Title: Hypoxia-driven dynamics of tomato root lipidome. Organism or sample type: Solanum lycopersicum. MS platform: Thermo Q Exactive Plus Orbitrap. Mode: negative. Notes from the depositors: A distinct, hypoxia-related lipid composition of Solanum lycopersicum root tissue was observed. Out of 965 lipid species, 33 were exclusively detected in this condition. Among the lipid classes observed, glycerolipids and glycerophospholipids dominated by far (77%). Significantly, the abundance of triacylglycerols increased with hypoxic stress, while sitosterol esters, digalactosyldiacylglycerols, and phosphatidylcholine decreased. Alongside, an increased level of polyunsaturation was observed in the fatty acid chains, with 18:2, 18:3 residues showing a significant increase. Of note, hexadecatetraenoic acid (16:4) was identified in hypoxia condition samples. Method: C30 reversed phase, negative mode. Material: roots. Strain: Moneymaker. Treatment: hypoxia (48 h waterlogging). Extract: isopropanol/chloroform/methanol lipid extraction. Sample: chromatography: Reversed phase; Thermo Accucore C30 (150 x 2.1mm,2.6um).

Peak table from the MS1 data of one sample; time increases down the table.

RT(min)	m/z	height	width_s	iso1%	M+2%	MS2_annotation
9.23	116.9195	1.9e6	17	-	-
9.42	536.3721	3.3e6	14	30	5
9.42	736.4925	9.4e5	10	43	12	C41H72NO8P [M-H]-
9.45	100.9322	3.7e6	16	-	-
9.50	409.3112	5.4e6	11	32	5
9.63	113.9249	8.3e5	10	-	-
9.71	100.9322	4.1e6	8	-	-
9.82	100.9322	5.0e6	6	-	-
9.90	116.9197	2.2e6	13	-	-
9.98	100.9321	4.8e6	8	-	-
9.98	116.9195	2.4e6	11	-	-
9.98	791.4954	8.1e5	11	43	13
9.98	142.9278	7.3e5	32	-	-
10.01	116.9271	1.2e7	47	-	-
10.01	117.9273	1.4e6	364	-	-
10.01	117.9350	1.4e6	160	-	-
10.01	133.9223	8.2e5	17	-	-
10.01	117.9177	6.4e5	14	-	-
10.04	113.9249	1.0e6	32	-	-
10.22	822.5292	5.4e6	14	48	14	PC 36:6, C44H76NO8P [M+HCOO]-
10.30	981.5791	2.7e6	16	56	19
10.30	855.5029	1.1e6	16	51	15	PI 36:5, C45H77O13P [M-H]-
10.35	116.9195	1.7e6	24	-	-
10.41	738.5082	2.2e6	16	47	13	C41H74NO8P [M-H]-
10.43	100.9321	3.8e6	19	-	-
10.43	258.9007	1.6e6	50	-	-
10.43	550.3878	1.1e6	14	29	5
10.43	134.8934	8.8e5	13	-	-
10.43	200.8582	7.9e5	50	-	-
10.43	133.9223	7.1e5	14	-	-
10.46	621.4372	5.4e5	15	32	9
10.57	100.9321	3.8e6	8	-	-
10.62	116.9271	9.7e6	8	-	-
10.62	734.4768	3.8e6	11	44	12	C41H70NO8P [M-H]-
10.62	355.3219	1.6e6	11	23	2
10.76	100.9322	4.4e6	11	-	-
10.78	764.4873	6.1e5	14	47	13
10.86	116.9200	1.8e6	11	-	-
10.92	100.9322	4.5e6	10	-	-
10.92	212.9103	1.9e6	52	-	-
10.92	114.9327	5.9e5	42	-	-
10.92	798.5293	5.6e5	16	52	16
10.94	116.9196	2.1e6	11	-	-
10.94	133.9223	7.8e5	37	-	-
10.94	142.9278	5.9e5	23	-	-
11.00	116.9271	1.0e7	32	-	-
11.00	100.9322	4.4e6	15	-	-
11.00	113.9875	5.7e5	61	-	-
11.30	216.8533	6.6e5	5	-	-
11.33	786.5294	7.7e5	14	50	13
11.36	824.5449	1.5e7	15	50	14	PC 36:5, C44H78NO8P [M+HCOO]-
11.41	831.5030	5.4e6	8	46	14	PI 34:3, C43H77O13P [M-H]-
11.42	857.5185	1.3e6	10	49	17
11.45	819.5276	3.6e6	8	53	14
11.48	983.5948	1.2e6	7	55	17
11.54	564.4034	1.8e6	10	31	6
11.54	693.4502	1.0e6	15	45	14	PA 36:5, C39H67O8P [M-H]-
11.56	808.5136	1.4e6	10	49	15
11.59	112.9842	2.5e7	64	2	-
11.59	116.9195	1.6e6	6	-	-
11.59	212.9103	9.7e5	24	-	-
11.59	117.9350	9.7e5	26	-	-
11.62	786.5293	7.3e5	13	-	-
11.83	736.4925	1.5e7	16	45	12	PE 36:5, C41H72NO8P [M-H]-
11.91	743.4872	2.0e6	16	44	12	PG 34:3, C40H73O10P [M-H]-
11.93	766.5030	1.1e6	11	52	14
12.01	100.9322	3.9e6	38	-	-
12.01	116.9195	1.8e6	27	-	-
12.01	339.2329	1.1e6	51	-	-
12.01	160.9728	6.1e5	35	4	-
12.04	780.5187	5.5e5	13	49	-
12.09	758.5424	1.9e7	16	45	12	C41H76NO11-
12.09	845.5187	1.7e6	14	49	14	PI 35:3, C44H79O13P [M-H]-
12.09	712.5349	1.1e6	16	46	14
12.12	158.9744	2.2e7	58	3	-
12.12	872.5198	3.6e6	16	62	19
12.12	159.9746	2.4e6	58	-	-
12.12	826.5301	1.4e6	16	41	13
12.15	156.9800	1.1e6	40	-	-
12.17	115.9193	1.7e7	59	0	-
12.17	113.9249	8.8e5	59	-	-
12.20	116.9271	1.0e7	59	-	-
12.20	132.9222	6.0e6	59	-	-
12.20	100.9322	4.1e6	21	-	-
12.20	116.9196	2.0e6	23	-	-
12.20	117.9350	1.3e6	35	-	-
12.20	101.9323	5.4e5	59	8	-
12.23	142.9278	5.8e5	34	-	-
12.28	144.9223	1.1e7	58	1	1
12.28	133.9223	7.1e5	59	-	-
12.28	200.8582	5.4e5	15	-	-
12.31	212.9103	1.6e6	16	-	-
12.33	145.9225	1.4e6	35	9	2
12.33	118.9228	6.0e5	19	-	-
12.36	258.9008	1.3e6	15	-	-
12.36	117.9273	1.2e6	59	7	7
12.36	686.4769	7.6e5	18	-	-
12.36	189.9204	6.4e5	59	-	-
12.36	114.9327	5.6e5	29	-	-
12.59	788.5450	1.3e6	17	45	12	PC 33:2, C41H78NO8P [M+HCOO]-
12.60	757.5027	5.9e5	15	-	-	PG 35:3, C41H75O10P [M-H]-
12.62	826.5605	2.0e7	16	51	14
12.64	833.5185	9.8e6	8	48	13	PI 34:2, C43H79O13P [M-H]-
12.64	800.5449	5.8e6	15	48	13	PC 34:3, C42H78NO8P [M+HCOO]-
12.72	821.5426	1.7e6	10	50	15
12.72	985.6104	1.0e6	8	57	20
12.72	742.5478	9.6e5	9	43	12	C41H76NO10-
12.75	959.5949	7.2e5	9	50	19
12.77	810.5294	2.5e6	16	51	14	C44H78NO10P [M-H]-
12.80	695.4659	1.4e6	23	44	10	PA 36:4, C39H69O8P [M-H]-
12.80	784.5137	7.2e5	9	50	14
12.83	116.9195	9.7e5	6	-	-
12.85	772.5582	3.5e6	12	46	12	C42H78NO11-
12.85	886.5356	7.9e5	9	57	22
12.85	758.4979	7.9e5	12	45	12	PS 34:2, C40H74NO10P [M-H]-
12.85	117.9350	6.4e5	13	-	-
12.90	788.5450	1.1e6	12	48	14	PC 33:2, C41H78NO8P [M+HCOO]-
12.92	383.3531	2.2e6	12	24	4
12.92	100.9321	2.0e6	23	-	-
12.92	116.9195	1.1e6	7	-	-
12.92	117.9350	6.7e5	24	-	-
13.00	134.8934	5.4e5	12	-	-
13.12	700.4926	1.0e6	14	38	10	PE 33:2, C38H72NO8P [M-H]-
13.14	738.5081	2.2e7	14	45	12	PE 36:4, C41H74NO8P [M-H]-
13.16	745.5026	4.7e6	11	43	11	PG 34:2, C40H75O10P [M-H]-
13.19	712.4925	7.1e6	14	44	11	PE 34:3, C39H72NO8P [M-H]-
13.21	742.5024	8.5e5	13	51	11
13.24	782.6380	1.4e6	10	43	13
13.26	405.3374	1.4e6	12	32	5
13.26	753.5418	1.2e6	11	43	11
13.35	840.5762	1.4e6	11	48	17
13.37	847.5342	4.6e6	13	50	15	PI 35:2, C44H81O13P [M-H]-
13.40	814.5607	3.8e6	13	47	14	PC 35:3, C43H80NO8P [M+HCOO]-
13.45	100.9322	2.8e6	24	-	-
13.45	700.4927	1.5e6	13	44	11	PE 33:2, C38H72NO8P [M-H]-
13.45	116.9195	1.4e6	30	-	-
13.51	133.9224	5.8e5	29	11	-
13.53	158.9744	1.5e7	39	3	3
13.53	115.9193	1.4e7	38	-	-
13.53	116.9271	8.3e6	38	-	-
13.53	132.9222	4.8e6	38	-	-
13.53	117.9273	9.0e5	39	-	-
13.56	113.9875	5.9e5	29	-	-
13.59	740.5467	3.7e6	13	43	12
13.59	156.9800	7.5e5	38	4	12
13.64	159.9746	1.7e6	40	-	-
13.64	113.9249	6.7e5	39	-	-
13.67	117.9350	1.0e6	32	-	-
13.72	112.9842	2.6e7	40	2	-
13.72	144.9223	9.3e6	26	-	-
13.72	100.9322	3.5e6	18	-	-
13.72	212.9103	1.2e6	21	-	-
13.72	145.9225	1.1e6	26	9	-
13.75	258.9007	9.6e5	21	-	-
13.78	759.5184	1.3e6	17	47	-	PG 35:2, C41H77O10P [M-H]-
13.78	752.5238	5.8e5	13	43	-	PE 37:4, C42H76NO8P [M-H]-
13.81	727.5118	5.7e5	15	-	-
13.92	726.5083	1.3e6	15	-	-
13.97	802.5607	2.0e7	15	48	13
14.06	132.9222	1.3e6	11	-	-
14.06	688.4923	9.2e5	12	34	8
14.08	823.5580	2.0e6	10	47	15
14.10	786.5295	2.5e6	14	47	14
14.10	961.6106	1.7e6	10	57	20
14.20	828.5762	6.6e6	11	48	14
14.20	714.5083	1.3e6	11	41	10	PE 34:2, C39H74NO8P [M-H]-
14.20	835.5345	8.2e5	10	44	14	PI 34:1, C43H81O13P [M-H]-
14.22	575.5385	1.5e7	13	37	8
14.22	643.5261	3.0e6	13	36	9
14.22	689.5164	1.1e6	18	-	-
14.24	112.9842	1.7e7	8	-	-
14.24	574.5324	9.5e5	13	-	-
14.26	100.9321	1.4e6	13	-	-
14.29	690.5190	5.8e5	18	-	-
14.32	671.4661	1.2e6	23	39	10	PA 34:2, C37H69O8P [M-H]-
14.32	116.9194	9.6e5	13	-	-
14.34	132.9222	2.9e6	26	-	-
14.34	117.9350	6.3e5	11	-	-
14.37	797.6045	1.4e6	14	46	13
14.37	116.9195	9.7e5	25	-	-
14.37	721.5027	9.6e5	16	45	-	PG 32:0, C38H75O10P [M-H]-
14.37	212.9103	5.9e5	12	-	-
14.58	714.5082	2.9e7	13	43	10	PE 34:2, C39H74NO8P [M-H]-
14.58	132.9222	1.8e6	5	-	-
14.65	132.9223	1.9e6	7	-	-
14.74	740.5243	2.3e6	12	44	11	PE 36:3, C41H76NO8P [M-H]-
14.75	816.5765	6.7e6	12	48	14	PC 35:2, C43H82NO8P [M+HCOO]-
14.87	828.5767	1.0e6	13	49	16
14.87	975.6266	5.8e5	9	54	18
14.94	132.9223	2.8e6	15	-	-
14.94	117.9350	5.7e5	13	-	-
14.97	842.5922	1.7e6	13	47	15
15.02	709.5524	2.9e6	13	39	10
15.05	786.5297	6.4e5	15	45	12	PS 36:2, C42H78NO10P [M-H]-
15.11	113.9876	6.1e5	64	-	-
15.19	132.9223	4.4e6	15	-	-
15.19	100.9322	3.3e6	40	-	-
15.19	116.9196	1.4e6	40	-	-
15.19	212.9104	1.1e6	39	-	-
15.19	258.9009	6.6e5	16	-	-
